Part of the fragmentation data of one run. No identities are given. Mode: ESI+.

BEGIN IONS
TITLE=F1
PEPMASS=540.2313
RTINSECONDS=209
98.1005 5
113.0347 5
121.1031 5
143.0798 8
146.0534 5
148.0746 6
164.9109 5
172.0710 5
184.0762 11
197.1330 6
215.0843 6
224.1484 5
225.1570 5
254.0104 6
276.9866 5
282.7697 5
283.2100 8
284.1538 4
314.1553 5
343.0275 5
365.1236 5
414.2618 4
442.1921 10
442.2689 100
443.2731 30
444.2759 6
477.9805 5
538.3058 6
END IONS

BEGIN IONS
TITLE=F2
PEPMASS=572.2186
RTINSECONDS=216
106.0632 78
114.0381 12
118.0640 12
146.0600 13
147.0931 15
148.0732 18
160.0419 45
161.0428 9
173.0697 11
175.0822 20
176.0711 15
184.0736 37
193.0959 64
194.0964 12
201.0681 22
203.0795 100
204.0848 11
205.1051 9
241.0537 9
259.0704 35
262.1046 12
263.1195 9
287.0790 10
308.1387 26
333.0877 62
334.0972 15
395.1665 14
503.1634 16
END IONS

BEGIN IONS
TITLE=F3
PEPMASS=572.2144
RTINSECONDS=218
106.0634 50
107.0686 11
114.0363 8
118.0650 15
146.0600 9
147.0918 22
148.0768 20
160.0388 61
173.0689 10
175.0874 34
176.0685 27
184.0756 21
187.0831 7
193.0958 58
194.0981 13
201.0647 27
203.0796 100
205.0919 8
259.0667 24
262.1173 11
287.0836 10
308.1412 14
309.1466 8
333.0911 43
334.0975 12
395.1165 7
395.1715 6
570.2168 7
END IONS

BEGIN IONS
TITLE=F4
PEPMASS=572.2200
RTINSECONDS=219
106.0632 64
107.0671 16
114.0345 10
118.0633 19
147.0917 28
148.0798 13
160.0417 55
162.0443 12
173.0728 11
175.0844 30
176.0700 32
184.0718 15
193.0963 92
194.0945 13
201.0638 31
203.0791 100
204.0833 19
205.0931 13
213.0689 10
259.0662 38
262.1180 21
280.1127 9
308.1302 18
333.0848 76
334.0996 24
395.1635 11
485.1533 15
503.1623 31
END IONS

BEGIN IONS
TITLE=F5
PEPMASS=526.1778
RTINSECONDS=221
232.9573 4
255.1074 5
387.1616 7
405.1982 16
423.1879 5
423.2167 5
433.1231 5
485.1526 21
486.1567 6
503.1612 100
504.1106 5
504.1646 24
505.1608 13
END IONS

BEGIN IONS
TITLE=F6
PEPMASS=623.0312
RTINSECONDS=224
125.9903 4
204.9733 4
269.9350 5
287.9440 6
289.9422 9
290.9276 6
291.9427 6
329.9578 6
331.9517 12
333.9496 5
351.9585 11
353.9535 5
373.9627 4
393.9717 25
395.9704 4
413.9761 16
415.9703 13
455.9857 24
457.9826 8
475.9941 25
477.9863 46
478.9880 6
540.0059 100
541.0049 10
558.0159 36
623.0317 89
END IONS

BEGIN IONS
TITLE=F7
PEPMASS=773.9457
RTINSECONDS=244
337.2509 15
462.2657 100
463.2694 30
464.2667 9
480.2762 43
481.2793 12
498.2870 29
499.2903 9
516.2969 11
END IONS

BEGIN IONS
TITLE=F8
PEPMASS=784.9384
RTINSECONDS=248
184.0726 5
337.2516 19
395.2575 5
413.2676 8
462.2654 95
463.2686 30
464.2721 10
480.2769 41
481.2776 10
482.2762 4
484.2457 4
498.2884 24
499.2919 7
502.2604 13
503.2599 6
516.2990 9
520.2709 24
521.2756 7
538.2798 100
539.2866 29
540.2869 12
END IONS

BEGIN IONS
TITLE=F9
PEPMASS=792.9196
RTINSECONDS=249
319.2408 4
337.2500 22
338.2564 5
462.2658 100
463.2693 26
464.2654 8
480.2773 35
481.2767 6
498.2836 16
499.2918 5
500.2108 12
501.2190 4
516.2980 5
518.2275 5
538.2779 11
554.2498 6
END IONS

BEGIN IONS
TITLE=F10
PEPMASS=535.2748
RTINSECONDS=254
126.0207 9
148.0026 21
199.1476 4
208.0643 6
213.1648 6
227.1414 7
227.1778 4
319.2425 12
337.2503 37
338.2532 10
395.2568 12
413.2667 13
462.2668 100
463.2707 34
464.2662 11
480.2790 11
481.2851 4
484.2457 18
500.2152 15
502.2576 18
518.2214 9
520.2689 11
END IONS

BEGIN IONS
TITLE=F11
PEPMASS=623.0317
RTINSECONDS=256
125.9900 5
287.9496 5
289.9413 7
290.9280 5
291.9388 4
329.9584 6
331.9546 12
351.9590 9
352.9404 4
353.9566 6
373.9630 4
393.9690 23
395.9666 4
413.9766 16
415.9718 16
455.9869 21
457.9844 7
475.9933 26
477.9891 39
478.9880 6
540.0064 100
541.0092 12
558.0175 35
623.0326 95
END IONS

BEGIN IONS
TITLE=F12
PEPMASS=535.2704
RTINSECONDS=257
126.0215 8
148.0019 17
208.0621 5
213.1639 5
227.1422 7
319.2407 8
337.2502 34
338.2554 8
395.2560 10
413.2641 13
462.2665 100
463.2700 33
464.2673 9
480.2737 11
484.2476 19
500.2083 12
502.2597 19
518.2227 8
520.2672 10
END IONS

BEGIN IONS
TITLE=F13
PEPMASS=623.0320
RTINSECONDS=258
184.0720 12
269.9375 4
289.9434 7
290.9292 4
291.9389 4
311.9488 4
331.9529 13
333.9491 4
351.9604 9
353.9530 5
393.9709 22
395.9633 5
413.9759 14
415.9725 14
455.9900 22
457.9829 6
475.9946 26
477.9881 40
478.9870 5
540.0065 100
541.0076 12
558.0165 34
623.0325 93
END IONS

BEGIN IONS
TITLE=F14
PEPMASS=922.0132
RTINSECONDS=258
184.0736 1
186.0695 1
227.1441 1
304.1115 2
336.1305 1
337.2530 2
338.2554 1
339.2355 1
353.2460 1
406.2983 3
407.2938 1
462.0576 1
462.2131 2
462.2668 10
463.2766 4
464.2684 1
480.2299 1
480.2714 2
481.2813 1
498.2849 2
499.2529 1
516.2314 1
520.2604 1
622.0193 1
677.9758 1
789.9227 1
790.0002 3
922.0149 100
END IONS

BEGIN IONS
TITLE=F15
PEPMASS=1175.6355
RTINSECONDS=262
184.0667 6
338.2621 7
462.1484 9
462.1799 7
462.2648 100
463.1918 6
463.2635 25
464.2531 20
480.1955 10
480.2758 85
481.2735 22
482.2724 9
483.2917 6
498.2268 19
498.2861 97
499.2891 31
516.3101 9
517.2767 4
517.2988 6
538.2118 5
538.2831 7
554.2563 6
560.2686 13
570.2136 5
622.0450 7
660.3275 7
1013.6061 6
1091.5425 9
END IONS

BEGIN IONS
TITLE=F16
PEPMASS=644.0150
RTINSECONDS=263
445.2647 8
445.2992 9
462.2736 7
554.2449 100
555.2520 29
556.2039 5
556.2580 4
572.2388 9
572.2689 8
644.0116 11
END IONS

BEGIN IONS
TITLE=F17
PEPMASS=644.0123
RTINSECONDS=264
462.2773 5
503.1201 5
554.1396 8
554.2457 100
555.2533 24
556.2521 8
572.2295 5
644.0132 16
END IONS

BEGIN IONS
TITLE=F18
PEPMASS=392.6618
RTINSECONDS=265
106.0628 15
114.0346 33
131.1163 13
149.0229 11
160.0417 100
161.0441 5
162.0318 4
173.0721 5
175.0848 6
189.0683 5
201.0685 13
203.0795 11
213.0664 6
217.0557 5
219.1474 12
247.1427 5
259.0681 11
264.1756 5
287.0857 4
304.0969 4
308.1417 4
333.0887 17
END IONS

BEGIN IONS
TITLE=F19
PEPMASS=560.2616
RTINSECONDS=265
147.1178 3
157.0938 4
160.0464 3
163.1403 3
187.1549 3
205.1614 3
242.0036 3
250.0712 3
282.2294 3
295.2406 3
304.0859 3
319.2218 5
337.2505 11
378.2782 4
504.3163 5
506.2260 5
522.1954 4
524.2472 13
525.2146 3
525.2483 5
541.3226 4
543.3306 3
554.2530 8
557.2539 6
558.2469 8
558.3041 3
558.3525 5
560.2636 100
END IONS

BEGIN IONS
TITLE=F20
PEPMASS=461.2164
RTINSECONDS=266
101.0212 32
105.0668 21
119.0827 19
121.0609 32
126.0218 34
135.0795 26
145.1028 23
147.0778 100
161.0916 27
171.0784 46
173.0955 43
185.0956 24
197.0928 23
209.0976 25
211.1115 24
213.1218 24
223.1123 51
224.1117 21
225.1275 26
237.1292 23
239.1392 45
263.1404 19
265.1543 32
266.1647 24
279.1708 27
289.1584 47
307.1706 25
337.2538 28
END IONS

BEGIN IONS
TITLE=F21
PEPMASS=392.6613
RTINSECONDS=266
106.0628 12
114.0342 30
131.1181 11
142.0318 5
149.0239 8
160.0412 100
161.0457 6
162.0396 4
173.0693 4
201.0644 10
203.0823 12
213.0651 5
219.1483 10
247.1415 9
259.0693 8
333.0952 21
334.0927 4
END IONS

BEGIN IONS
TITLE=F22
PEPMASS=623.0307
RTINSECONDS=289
269.9378 5
287.9466 5
289.9420 7
290.9260 4
291.9379 5
311.9502 4
329.9526 4
331.9535 10
333.9503 4
351.9602 9
353.9555 6
393.9701 23
395.9664 5
413.9757 12
415.9725 14
455.9865 18
457.9812 5
475.9940 23
477.9890 40
478.9866 6
540.0058 100
541.0062 12
558.0158 34
623.0317 99
END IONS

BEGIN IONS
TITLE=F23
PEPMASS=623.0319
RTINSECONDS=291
125.9907 4
287.9481 5
289.9417 6
290.9300 4
291.9396 4
331.9576 12
333.9487 5
351.9583 10
353.9539 5
373.9679 4
393.9702 20
413.9752 17
415.9695 13
455.9857 18
457.9826 7
475.9940 22
477.9900 36
478.9830 5
540.0067 100
541.0100 13
558.0205 33
623.0320 95
END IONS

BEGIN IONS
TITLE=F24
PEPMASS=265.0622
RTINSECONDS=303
112.9999 4
152.0609 29
153.0692 25
154.0718 5
159.0186 10
171.0181 7
189.0314 100
190.0352 7
233.0351 12
265.0614 53
END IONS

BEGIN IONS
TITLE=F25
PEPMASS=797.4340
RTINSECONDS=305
147.1163 4
161.1320 5
173.1352 4
184.0743 4
201.1629 5
231.2126 4
257.2264 31
258.2284 5
283.2388 100
284.2395 21
301.2504 100
302.2536 18
319.2595 13
END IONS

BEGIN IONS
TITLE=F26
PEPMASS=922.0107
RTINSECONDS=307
245.0731 3
414.3015 4
415.2922 4
450.3129 4
472.1805 4
472.3017 82
473.2994 22
474.3083 5
789.9938 5
922.0182 100
END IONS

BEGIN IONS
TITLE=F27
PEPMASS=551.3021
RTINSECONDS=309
115.9600 4
126.0167 4
129.0557 4
145.0930 4
148.0012 6
149.1075 4
151.0413 3
181.0903 4
184.0743 14
187.1487 4
222.0824 4
224.1825 4
226.1666 3
329.1663 4
377.2286 3
469.2861 4
475.2879 4
477.2729 4
479.2728 3
505.2770 4
506.2963 4
515.2767 4
518.2887 3
526.2549 5
528.2245 4
536.2441 5
536.3124 4
551.3017 100
END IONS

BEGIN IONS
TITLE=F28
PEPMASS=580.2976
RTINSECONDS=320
148.0009 2
381.3138 2
417.3369 3
542.2652 2
544.2778 13
545.2455 2
545.2866 2
560.2626 5
561.2756 3
562.2834 17
563.2924 8
564.2196 2
564.3025 2
578.2800 40
580.2971 100
END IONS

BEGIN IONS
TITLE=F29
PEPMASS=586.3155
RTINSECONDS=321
147.9975 4
184.0679 4
548.2492 3
558.0182 4
566.2806 5
568.3094 9
578.2726 5
584.2978 80
586.3145 100
END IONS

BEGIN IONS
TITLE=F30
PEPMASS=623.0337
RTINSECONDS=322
269.9337 5
287.9448 4
289.9427 7
309.9558 4
331.9552 11
351.9591 9
353.9558 6
393.9688 25
395.9622 5
411.9850 5
413.9771 13
415.9710 14
416.9560 4
455.9910 18
457.9786 5
475.9941 23
477.9883 40
540.0055 100
541.0040 10
558.0151 31
623.0294 87
END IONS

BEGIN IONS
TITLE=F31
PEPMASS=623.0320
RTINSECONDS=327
269.9403 4
287.9451 6
289.9426 8
290.9277 5
329.9546 5
331.9524 9
333.9526 5
351.9596 10
353.9579 4
373.9652 5
393.9709 24
413.9782 16
415.9717 14
416.9619 5
455.9879 16
457.9823 7
475.9922 25
477.9872 35
478.9945 4
540.0055 100
541.0089 10
558.0154 31
623.0317 89
END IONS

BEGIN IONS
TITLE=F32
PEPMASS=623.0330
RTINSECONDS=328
269.9325 6
287.9503 5
289.9400 6
290.9286 5
291.9413 6
329.9551 4
331.9462 11
351.9596 7
353.9554 5
393.9692 25
395.9583 5
413.9770 18
415.9721 14
455.9884 20
457.9836 6
475.9934 23
477.9906 32
478.9878 4
540.0051 100
541.0078 13
558.0164 33
559.0227 4
623.0321 91
END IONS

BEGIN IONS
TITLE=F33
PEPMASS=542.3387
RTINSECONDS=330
104.1077 6
109.0978 7
126.0208 10
146.9799 11
147.1174 9
149.1341 8
159.1187 8
161.1308 12
175.1510 12
184.0721 100
187.1481 6
201.1623 22
215.1754 13
241.1924 8
250.1096 11
330.1758 6
335.2497 6
356.1896 8
379.3005 11
381.3170 13
382.3110 6
481.2343 23
482.2322 8
504.3137 18
505.3228 7
506.3236 27
507.3342 13
508.3318 6
END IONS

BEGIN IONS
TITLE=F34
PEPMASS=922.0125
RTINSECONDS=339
104.1062 3
184.0708 11
250.1163 2
337.0893 2
337.2703 5
393.2612 2
518.2787 2
522.2593 2
542.2866 3
560.2532 2
562.2318 3
563.2872 3
564.1879 3
564.2371 2
580.2245 3
676.1663 2
677.9583 2
789.9880 2
903.3925 2
922.0168 100
END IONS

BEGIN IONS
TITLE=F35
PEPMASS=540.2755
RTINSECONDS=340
146.9808 29
148.0028 100
161.1258 5
175.1482 5
184.0732 36
201.1657 4
337.2717 23
395.2921 5
414.2718 11
416.2896 31
417.2773 39
418.2776 9
483.2445 15
504.3197 6
540.2709 13
END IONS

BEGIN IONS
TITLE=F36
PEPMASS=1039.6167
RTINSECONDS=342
184.0723 13
377.2876 4
395.2909 14
396.2971 5
502.2967 14
503.3022 5
520.3091 100
521.3110 34
522.3120 9
524.2758 5
END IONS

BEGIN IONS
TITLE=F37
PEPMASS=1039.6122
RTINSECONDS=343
184.0745 11
377.2902 8
395.2928 18
500.2800 4
502.2961 13
503.3036 5
520.1691 4
520.3090 100
521.3104 33
522.3047 10
564.2749 28
565.2775 8
END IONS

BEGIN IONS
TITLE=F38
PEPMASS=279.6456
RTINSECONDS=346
104.0867 4
104.1060 25
112.9905 10
124.9974 12
130.9988 7
149.0097 19
162.9479 6
163.0153 5
167.0190 6
169.0495 4
172.9450 6
181.0276 7
184.0725 100
185.0672 4
190.9642 14
198.9628 7
216.9748 24
224.1018 5
228.9771 18
240.1020 9
246.9901 9
254.9892 6
258.0418 5
273.0097 8
END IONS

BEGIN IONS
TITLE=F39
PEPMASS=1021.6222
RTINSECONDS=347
104.1053 44
184.0749 42
258.1164 6
361.2673 6
483.2473 12
484.2599 6
486.2959 5
496.3383 5
502.3068 16
503.3064 4
507.2418 10
508.2525 6
520.2604 17
520.3392 100
521.2618 6
521.3397 33
522.3471 7
524.2461 5
542.3298 36
543.2971 6
543.3289 7
544.3079 5
544.3422 5
545.2994 4
566.3287 12
567.3237 5
568.3439 5
570.2262 6
END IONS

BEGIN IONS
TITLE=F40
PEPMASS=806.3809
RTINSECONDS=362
104.1051 42
146.9812 18
184.0723 100
185.0733 12
265.2544 5
308.2876 8
327.0780 5
339.2384 6
339.2859 79
340.2929 22
419.2580 5
462.2934 10
480.3049 12
485.2617 38
486.2700 9
522.3503 8
544.3334 39
545.2777 6
545.3515 11
603.5303 6
604.5336 4
625.5110 8
749.5039 8
END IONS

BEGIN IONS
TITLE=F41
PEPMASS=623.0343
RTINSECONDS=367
125.9890 6
184.0726 83
185.0779 5
245.9403 6
269.9353 7
287.9454 6
289.9445 7
290.9334 5
291.9420 5
299.1255 14
299.1595 5
327.0816 10
331.9522 17
333.9492 5
349.0465 6
349.0616 6
351.9560 10
393.9692 24
395.9653 5
413.9794 17
415.9721 17
455.9879 18
475.9944 21
477.9887 40
540.0071 100
541.0051 14
558.0214 35
623.0338 93
END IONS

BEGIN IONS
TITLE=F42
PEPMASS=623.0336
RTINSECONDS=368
184.0722 48
287.9447 5
289.9423 8
291.9379 7
299.1263 18
299.1635 7
327.0802 8
331.9558 13
349.0541 10
351.9598 9
353.9555 5
373.9659 5
393.9713 22
395.9755 5
413.9718 18
415.9657 11
455.9844 19
457.9778 7
475.9957 30
477.9878 37
478.9797 5
479.0037 6
539.9033 6
540.0081 100
541.0118 14
557.9200 5
558.0192 33
623.0325 92
END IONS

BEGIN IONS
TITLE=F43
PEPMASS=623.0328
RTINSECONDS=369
125.9877 5
184.0748 17
245.0730 4
269.9333 6
287.9443 6
289.9418 10
290.9330 4
299.1283 18
311.9492 5
327.0778 5
329.9657 5
331.9544 11
349.0537 4
351.9604 11
353.9407 5
354.9457 4
393.9711 31
413.9717 13
415.9731 15
455.9917 17
457.9672 5
475.9929 18
477.9892 42
478.9911 6
540.0076 93
541.0119 16
558.0170 32
623.0328 100
END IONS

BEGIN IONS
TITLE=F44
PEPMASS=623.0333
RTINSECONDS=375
184.0723 40
248.9765 4
287.9501 5
289.9464 8
309.9548 4
311.9447 4
331.9518 10
351.9664 12
353.9518 5
371.9700 6
373.9644 5
393.9709 24
395.9456 4
413.9735 14
415.9712 12
455.9922 17
457.9946 8
475.9971 26
477.9903 41
478.9815 5
540.0052 100
541.0138 13
558.0159 30
623.0320 93
END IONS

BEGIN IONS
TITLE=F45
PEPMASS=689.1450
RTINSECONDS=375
184.0717 58
185.0749 6
243.1016 6
342.0957 6
349.0551 60
349.2431 8
350.0680 11
361.2302 9
363.0740 76
364.0742 17
365.1325 100
366.1239 10
381.1007 4
END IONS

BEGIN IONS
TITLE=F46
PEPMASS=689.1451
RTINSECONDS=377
184.0729 46
243.0933 7
349.0593 19
350.0563 5
361.2326 4
363.0332 5
363.0746 22
363.2408 6
365.1336 100
366.1411 9
END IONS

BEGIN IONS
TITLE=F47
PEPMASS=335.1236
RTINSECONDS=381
113.0280 6
118.9301 5
124.1158 5
147.1195 11
149.0244 19
215.1936 5
255.1685 8
258.0001 5
271.0810 8
296.0426 6
335.1189 100
END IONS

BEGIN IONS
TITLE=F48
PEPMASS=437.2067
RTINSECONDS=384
149.0231 8
184.0706 7
195.0125 25
204.0158 8
215.0262 9
222.9908 6
223.0461 6
241.0021 39
251.0730 6
259.0136 12
261.0469 10
271.0856 21
279.0547 9
283.0842 13
297.0633 100
298.0648 10
301.1390 5
315.0742 36
316.0735 5
353.1261 38
354.1334 8
371.0069 17
371.1363 7
389.0127 8
409.1861 28
410.1845 8
427.0615 18
427.1994 7
END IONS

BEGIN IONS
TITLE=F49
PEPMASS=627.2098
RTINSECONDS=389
184.0735 7
301.1387 100
302.1455 14
349.0542 14
END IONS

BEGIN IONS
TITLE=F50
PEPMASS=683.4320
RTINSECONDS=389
124.9802 1
133.0872 1
149.0194 1
155.0638 1
167.0395 1
173.0814 1
184.0723 11
185.0676 2
199.1043 1
262.1018 1
271.1517 1
287.1544 1
288.1620 1
301.1280 1
302.7439 1
317.1689 1
331.1616 1
331.2174 1
332.2150 1
337.2536 1
340.1017 1
405.2742 2
407.2630 1
409.2993 1
503.3586 1
505.3442 1
597.3087 1
683.4315 100
END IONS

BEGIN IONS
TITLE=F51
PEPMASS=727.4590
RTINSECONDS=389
123.0681 1
123.1165 1
134.9942 1
154.1237 1
184.0736 9
185.0773 1
190.1149 1
213.1180 1
215.0575 1
223.1062 1
244.9870 1
279.0759 1
301.1364 2
335.1210 1
355.0508 1
375.2438 4
401.1489 1
401.2335 1
419.2800 1
435.0992 1
446.2454 1
449.3231 1
451.2484 1
487.2574 1
502.2553 1
544.2779 1
601.3156 1
727.4612 100
END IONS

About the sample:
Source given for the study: animalia
Acquired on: maXis
Preparation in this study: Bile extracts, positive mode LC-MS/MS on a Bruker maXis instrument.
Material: bile
Method: positive mode LC-MS/MS, maXis
Project: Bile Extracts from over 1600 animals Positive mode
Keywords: Bile Acids, Animals, Bile Salts
Accession: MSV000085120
